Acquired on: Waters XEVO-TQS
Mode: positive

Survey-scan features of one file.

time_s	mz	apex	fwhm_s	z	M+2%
454	540.908	5.2e7	12	-	-
454	541.036	4.9e7	8	-	-
454	583.867	4.3e7	8	-	-
454	627.849	3.2e7	14	-	-
456	540.268	7.6e7	14	-	-
456	540.460	7.3e7	14	-	-
456	540.716	6.1e7	12	-	-
456	496.477	5.8e7	10	-	-
456	496.348	5.7e7	10	-	-
456	496.541	5.7e7	8	-	-
456	267.899	4.8e7	69	-	-
456	496.669	4.4e7	8	-	-
456	267.579	4.1e7	51	-	-
456	266.235	3.7e7	39	-	-
458	496.220	6.0e7	10	-	-
458	496.412	5.6e7	10	-	-
458	496.284	5.5e7	8	-	-
458	496.092	5.4e7	8	-	-
458	496.156	5.3e7	10	-	-
458	496.605	5.3e7	8	-	-
458	496.028	5.0e7	10	-	-
460	686.491	6.5e7	10	-	-
460	686.363	6.2e7	10	-	-
460	686.299	5.9e7	10	-	-
460	686.107	5.8e7	10	-	-
460	686.619	5.8e7	8	-	-
460	686.171	5.7e7	8	-	-
460	686.235	5.6e7	10	-	-
460	686.555	5.5e7	8	-	-
460	686.427	5.1e7	10	-	-
462	642.510	7.5e7	12	-	-
462	642.382	7.4e7	14	-	-
462	642.190	7.1e7	12	-	-
462	642.254	7.1e7	16	-	-
462	642.126	7.0e7	14	-	-
462	642.446	7.0e7	12	-	-
462	642.574	6.8e7	10	-	-
462	642.318	6.8e7	12	-	-
462	642.702	6.6e7	8	-	-
462	642.062	6.6e7	12	-	-
462	642.638	6.3e7	8	-	-
462	641.998	6.2e7	10	-	-
462	642.766	6.0e7	10	-	-
462	642.830	6.0e7	8	-	-
462	643.022	5.7e7	8	-	-
462	642.894	5.4e7	8	-	-
462	642.958	5.4e7	8	-	-
462	643.086	5.2e7	14	-	-
462	643.150	5.0e7	8	-	-
462	643.214	4.9e7	8	-	-
462	641.934	4.7e7	8	-	-
464	598.336	7.3e7	12	-	-
464	598.272	6.6e7	10	-	-
464	598.464	6.5e7	12	-	-
464	598.080	6.4e7	12	-	-
464	598.528	6.0e7	12	-	-
464	598.144	5.9e7	12	-	-
464	598.592	5.7e7	10	-	-
464	598.784	5.2e7	10	-	-
464	598.016	4.9e7	12	-	-
464	598.912	4.8e7	8	-	-
464	599.040	4.7e7	8	-	-
464	598.976	4.5e7	8	-	-
466	554.417	6.8e7	10	-	-
466	554.225	6.4e7	12	-	-
466	554.545	6.2e7	8	-	-
466	554.033	6.1e7	8	-	-
466	554.097	6.1e7	8	-	-
466	554.289	6.1e7	10	-	-
466	554.609	5.8e7	8	-	-
466	553.969	5.8e7	8	-	-
466	554.737	4.9e7	8	-	-
466	554.929	4.4e7	8	-	-
466	788.537	4.3e7	12	-	-
466	788.217	4.3e7	12	-	-
466	788.345	4.3e7	31	-	-
466	554.801	4.2e7	8	-	-
466	788.281	4.2e7	14	-	-
466	788.409	4.0e7	27	-	-
466	788.153	3.9e7	12	-	-
466	788.729	3.5e7	8	-	-
466	744.877	3.3e7	10	-	-
468	554.353	6.3e7	10	-	-
468	554.481	6.0e7	10	-	-
468	554.161	5.8e7	10	-	-
468	554.673	5.1e7	8	-	-
468	744.300	4.9e7	33	-	-
468	744.236	4.7e7	33	-	-
468	744.493	4.7e7	31	-	-
468	744.364	4.3e7	33	-	-
468	744.429	4.0e7	33	-	-
468	744.621	4.0e7	16	-	-
468	744.044	3.8e7	29	-	-
468	744.685	3.7e7	22	-	-
468	745.197	3.7e7	10	-	-
468	743.980	3.2e7	8	-	-
470	510.498	4.5e7	8	-	-
470	510.434	4.2e7	8	-	-
470	744.108	4.0e7	31	-	-
470	700.832	3.9e7	20	-	-
470	510.370	3.8e7	8	-	-
470	510.177	3.7e7	8	-	-
470	510.113	3.7e7	8	-	-
470	510.306	3.6e7	8	-	-
470	510.242	3.6e7	8	-	-
470	744.813	3.5e7	8	-	-
470	701.152	3.5e7	27	-	-
470	745.069	3.4e7	8	-	-
470	745.133	3.3e7	14	-	-
470	701.280	3.3e7	8	-	-
470	701.216	3.2e7	10	-	-
472	171.848	4.8e7	71	-	-
472	700.896	3.9e7	29	-	-
472	744.749	3.4e7	10	-	-
476	172.168	5.0e7	69	-	-
476	612.420	4.5e7	22	-	-
476	612.292	4.3e7	22	-	-
476	612.484	4.3e7	10	-	-
476	612.100	4.2e7	18	-	-
476	612.228	4.1e7	20	-	-
476	612.356	4.1e7	18	-	-
476	611.972	3.7e7	12	-	-
476	521.253	3.7e7	24	-	-
476	612.548	3.6e7	10	-	-
476	612.740	3.1e7	8	-	-
478	521.445	4.3e7	31	-	-
478	612.036	3.9e7	16	-	-
478	521.766	3.9e7	20	-	-
478	521.574	3.9e7	24	-	-
478	568.182	3.7e7	12	-	-
478	520.997	3.3e7	20	-	-
480	172.104	4.8e7	71	-	-
480	521.318	4.6e7	31	-	-
480	612.164	4.2e7	14	-	-
480	521.510	3.9e7	27	-	-
480	172.296	3.9e7	37	-	-
480	521.061	3.9e7	16	-	-
480	521.189	3.8e7	18	-	-
480	521.125	3.7e7	18	-	-
480	568.118	3.7e7	10	-	-
480	568.054	3.6e7	10	-	-
480	172.360	3.5e7	14	-	-
480	568.374	3.5e7	10	-	-
480	521.830	3.5e7	16	-	-
480	568.246	3.4e7	12	-	-
480	568.502	3.3e7	10	-	-
480	520.869	3.1e7	12	-	-
480	584.571	3.1e7	12	-	-
480	521.958	3.0e7	8	-	-
482	251.763	7.9e7	45	-	-
482	251.571	6.0e7	47	-	-
482	254.004	5.1e7	33	-	-
482	171.912	5.1e7	73	-	-
482	254.068	4.5e7	31	-	-
482	171.720	4.4e7	71	-	-
482	171.656	4.3e7	57	-	-
482	172.232	4.2e7	41	-	-
482	521.638	3.8e7	22	-	-
482	521.702	3.7e7	20	-	-
482	568.310	3.4e7	10	-	-
482	251.443	3.1e7	16	-	-
484	254.261	3.7e7	24	-	-
484	171.592	3.7e7	35	-	-
484	583.995	3.1e7	20	-	-
488	253.684	4.2e7	29	-	-
488	253.620	3.8e7	27	-	-
488	477.077	3.5e7	8	-	-
488	477.013	3.4e7	8	-	-
488	253.556	3.3e7	24	-	-
488	671.831	3.0e7	16	-	-
488	253.492	3.0e7	16	-	-
490	252.147	8.9e7	41	-	-
490	251.891	8.9e7	45	-	-
490	252.019	8.7e7	47	-	-
490	252.083	8.6e7	41	-	-
490	251.827	8.3e7	43	-	-
490	251.955	8.2e7	47	-	-
490	252.212	8.1e7	41	-	-
490	251.699	7.9e7	45	-	-
490	251.635	7.5e7	45	-	-
490	252.276	6.7e7	45	-	-
490	252.340	5.9e7	39	-	-
490	251.507	5.7e7	35	-	-
490	252.404	5.0e7	35	-	-
490	254.132	4.8e7	29	-	-
490	253.940	4.6e7	35	-	-
490	253.876	4.4e7	37	-	-
490	253.748	4.4e7	31	-	-
490	253.812	4.4e7	31	-	-
490	254.197	4.0e7	27	-	-
490	629.002	3.5e7	29	-	-
490	699.871	3.5e7	22	-	-
490	732.009	3.1e7	12	-	-
492	642.702	3.7e7	14	-	-
492	849.354	3.7e7	18	-	-
492	805.438	3.6e7	22	-	-
492	477.462	3.6e7	10	-	-
492	849.418	3.6e7	18	-	-
492	477.397	3.4e7	10	-	-
492	717.413	3.4e7	10	-	-
